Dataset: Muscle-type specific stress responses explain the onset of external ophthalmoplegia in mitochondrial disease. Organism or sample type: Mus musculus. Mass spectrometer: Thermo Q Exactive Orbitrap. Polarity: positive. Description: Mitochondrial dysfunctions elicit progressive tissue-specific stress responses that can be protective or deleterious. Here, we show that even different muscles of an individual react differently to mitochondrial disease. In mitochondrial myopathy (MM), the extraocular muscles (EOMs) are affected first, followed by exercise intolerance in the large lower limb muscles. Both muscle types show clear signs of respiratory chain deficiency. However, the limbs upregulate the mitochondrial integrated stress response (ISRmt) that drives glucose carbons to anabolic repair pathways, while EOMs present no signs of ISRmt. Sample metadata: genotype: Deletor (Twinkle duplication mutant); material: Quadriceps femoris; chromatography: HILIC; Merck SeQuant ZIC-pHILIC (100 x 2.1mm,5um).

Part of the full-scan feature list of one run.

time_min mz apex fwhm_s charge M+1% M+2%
2.20 294.170 3.5e5 14 - - -
2.20 240.160 3.4e5 22 - - -
2.20 327.217 3.1e5 12 - - -
2.22 336.202 1.9e6 15 - - -
2.22 234.134 1.5e6 14 - - -
2.22 169.122 1.4e6 16 - - -
2.22 187.133 1.3e6 19 - - -
2.22 198.149 1.0e6 20 - - -
2.22 242.175 9.8e5 15 - - -
2.22 264.181 9.1e5 20 - - -
2.22 245.186 8.5e5 7 - - -
2.22 534.311 7.0e5 8 - - -
2.22 107.070 6.7e5 9 - - -
2.22 270.191 6.6e5 13 - - -
2.22 181.086 5.7e5 14 - - -
2.22 260.259 5.6e5 14 - - -
2.22 204.160 5.2e5 20 - - -
2.22 211.097 4.9e5 17 - - -
2.22 329.316 4.1e5 14 - - -
2.22 298.186 3.7e5 6 - - -
2.22 262.202 3.6e5 15 - - -
2.22 178.159 3.3e5 14 - - -
2.22 289.257 3.2e5 9 - - -
2.24 157.086 2.1e6 12 - - -
2.24 342.239 1.5e6 9 - - -
2.24 193.123 8.3e5 22 - - -
2.24 289.249 7.6e5 9 - - -
2.24 216.123 6.5e5 16 - - -
2.24 163.106 5.7e5 6 - - -
2.24 189.112 5.5e5 17 - - -
2.24 123.117 4.4e5 24 - - -
2.24 257.222 3.7e5 13 - - -
2.24 214.123 3.4e5 7 - - -
2.24 319.176 3.3e5 12 - - -
2.24 236.105 3.3e5 5 - - -
2.24 220.146 3.0e5 17 - - -
2.25 215.128 1.5e6 24 - - -
2.25 533.326 1.4e6 13 - - -
2.25 186.149 1.1e6 13 - - -
2.25 202.108 1.1e6 10 - - -
2.25 184.133 1.1e6 20 - - -
2.25 223.144 1.0e6 10 - - -
2.25 237.169 9.1e5 20 - - -
2.25 248.186 8.6e5 19 - - -
2.25 210.113 7.7e5 13 - - -
2.25 276.145 5.5e5 13 - - -
2.25 168.139 5.0e5 19 - - -
2.25 127.112 4.9e5 23 - - -
2.25 319.259 4.6e5 14 - - -
2.25 189.091 4.5e5 13 - - -
2.25 191.128 4.4e5 8 - - -
2.25 178.123 4.1e5 15 - - -
2.25 131.107 4.1e5 7 - - -
2.25 194.154 3.7e5 16 - - -
2.25 144.138 3.6e5 9 - - -
2.25 338.181 3.6e5 9 - - -
2.25 380.192 3.0e5 7 - - -
2.27 73.065 1.4e6 9 - - -
2.27 190.090 1.2e6 9 - - -
2.27 490.286 1.0e6 10 - - -
2.27 254.160 6.8e5 12 - - -
2.27 226.165 5.0e5 7 - - -
2.27 115.076 4.6e5 13 - - -
2.27 166.144 4.5e5 8 - - -
2.27 276.254 4.4e5 10 - - -
2.27 85.065 4.4e5 31 - - -
2.27 174.141 4.2e5 6 - - -
2.27 341.158 3.6e5 10 - - -
2.27 188.092 2.8e5 16 - - -
2.27 129.091 2.7e5 7 - - -
2.29 323.110 1.2e6 9 - - -
2.31 301.285 1.5e6 15 1 28 -
2.31 230.175 1.4e6 10 - - -
2.31 210.170 1.3e6 9 - - -
2.31 208.134 1.3e6 14 - - -
2.31 180.138 8.1e5 16 - - -
2.31 275.187 6.1e5 10 - - -
2.31 59.049 5.2e5 20 - - -
2.31 151.112 4.9e5 26 - - -
2.31 206.118 4.5e5 19 - - -
2.31 230.248 4.4e5 14 - - -
2.31 297.217 2.8e5 7 - - -
2.31 253.155 2.7e5 13 - - -
2.33 212.165 1.8e6 8 - - -
2.33 69.045 1.7e6 8 - - -
2.33 206.175 1.7e6 15 - - -
2.33 155.107 1.4e6 16 - - -
2.33 180.102 1.3e6 21 - - -
2.33 197.118 1.3e6 22 - - -
2.33 268.176 1.1e6 12 - - -
2.33 327.202 1.1e6 9 - - -
2.33 322.186 1.0e6 13 - - -
2.33 139.076 1.0e6 29 - - -
2.33 196.097 9.6e5 17 - - -
2.33 164.107 9.5e5 13 - - -
2.33 146.118 9.3e5 12 - - -
2.33 182.154 9.2e5 13 - - -
2.33 224.149 7.7e5 8 - - -
2.33 292.176 7.4e5 23 - - -
2.33 117.091 6.9e5 9 - - -
2.33 214.144 6.8e5 21 - - -
2.33 113.096 6.4e5 19 - - -
2.33 190.123 5.9e5 19 - - -
2.33 228.160 5.8e5 21 - - -
2.33 218.175 5.4e5 26 - - -
2.33 253.164 5.3e5 16 - - -
2.33 136.112 4.7e5 9 - - -
2.33 252.144 3.7e5 10 - - -
2.33 210.134 3.7e5 6 - - -
2.35 446.260 1.7e6 8 1 20 -
2.35 165.113 1.4e6 7 - - -
2.35 153.102 1.1e6 9 - - -
2.35 328.223 1.0e6 9 - - -
2.35 173.118 9.1e5 13 - - -
2.35 109.101 8.3e5 16 - - -
2.35 150.092 8.2e5 13 - - -
2.35 223.154 8.0e5 9 - - -
2.35 164.074 7.9e5 8 - - -
2.35 140.107 7.8e5 9 - - -
2.35 350.181 7.4e5 9 - - -
2.35 453.344 6.6e5 10 - - -
2.35 176.107 5.8e5 13 - - -
2.35 207.123 5.4e5 8 - - -
2.35 343.296 4.6e5 10 - - -
2.35 60.045 4.3e5 20 - - -
2.35 136.076 3.9e5 15 - - -
2.35 265.155 3.4e5 7 - - -
2.35 324.166 3.3e5 8 - - -
2.35 333.155 2.7e5 9 - - -
2.35 214.217 2.4e5 6 - - -
2.35 217.192 2.4e5 8 - - -
2.37 321.148 1.4e6 8 - - -
2.37 231.171 1.3e6 8 - - -
2.37 190.144 1.3e6 9 - - -
2.37 191.085 1.1e6 8 - - -
2.37 182.081 9.6e5 13 - - -
2.37 248.222 5.6e5 12 - - -
2.37 182.139 5.5e5 9 - - -
2.37 58.065 5.3e5 10 - - -
2.37 165.102 4.6e5 8 - - -
2.37 297.168 3.9e5 13 - - -
2.37 232.227 3.7e5 15 - - -
2.37 236.128 3.5e5 20 - - -
2.37 175.097 2.8e5 8 - - -
2.37 148.112 2.8e5 7 - - -
2.39 308.171 1.1e6 8 - - -
2.39 160.097 6.6e5 13 - - -
2.39 179.064 6.5e5 10 - - -
2.39 122.097 5.5e5 9 - - -
2.39 273.254 5.3e5 8 - - -
2.39 223.137 4.4e5 5 - - -
2.39 303.137 3.9e5 5 - - -
2.39 170.154 3.8e5 16 - - -
2.39 157.123 3.6e5 8 - - -
2.39 310.150 3.4e5 5 - - -
2.39 99.081 2.9e5 6 - - -
2.39 205.107 2.9e5 5 - - -
2.39 211.144 2.5e5 12 - - -
2.41 152.107 2.1e6 10 - - -
2.41 111.117 2.0e6 6 - - -
2.41 129.128 7.6e5 6 - - -
2.41 260.203 7.4e5 6 - - -
2.41 179.128 6.2e5 9 - - -
2.41 305.161 6.2e5 8 - - -
2.41 197.081 4.9e5 10 - - -
2.41 137.133 4.2e5 14 - - -
2.41 218.158 4.0e5 10 - - -
2.41 134.097 3.4e5 9 - - -
2.41 383.400 3.2e5 6 - - -
2.41 133.068 2.0e5 7 - - -
2.43 88.076 1.9e6 5 - - -
2.43 209.139 1.6e6 7 - - -
2.43 221.170 1.4e6 22 2 26 -
2.43 292.212 1.2e6 12 - - -
2.43 143.107 1.1e6 7 - - -
2.43 186.186 8.2e5 7 - - -
2.43 284.207 7.1e5 5 - - -
2.43 384.275 6.9e5 8 - - -
2.43 196.133 6.7e5 19 - - -
2.43 278.233 6.4e5 7 - - -
2.43 426.322 6.4e5 5 - - -
2.43 245.139 6.3e5 7 - - -
2.43 386.290 5.5e5 7 - - -
2.43 130.123 5.2e5 12 - - -
2.43 162.092 4.7e5 12 - - -
2.43 179.070 4.1e5 8 - - -
2.43 324.202 3.9e5 5 - - -
2.43 203.092 3.1e5 9 - - -
2.43 254.139 2.5e5 10 - - -
2.43 168.066 2.3e5 10 - - -
2.43 282.170 2.2e5 8 - - -
2.45 141.091 1.8e6 13 - - -
2.45 238.144 1.4e6 6 - - -
2.45 165.091 1.3e6 7 - - -
2.45 156.102 1.3e6 13 - - -
2.45 216.160 1.1e6 29 - - -
2.45 160.133 1.1e6 8 - - -
2.45 152.084 1.1e6 6 - - -
2.45 193.156 1.0e6 5 - - -
2.45 182.118 9.9e5 12 - - -
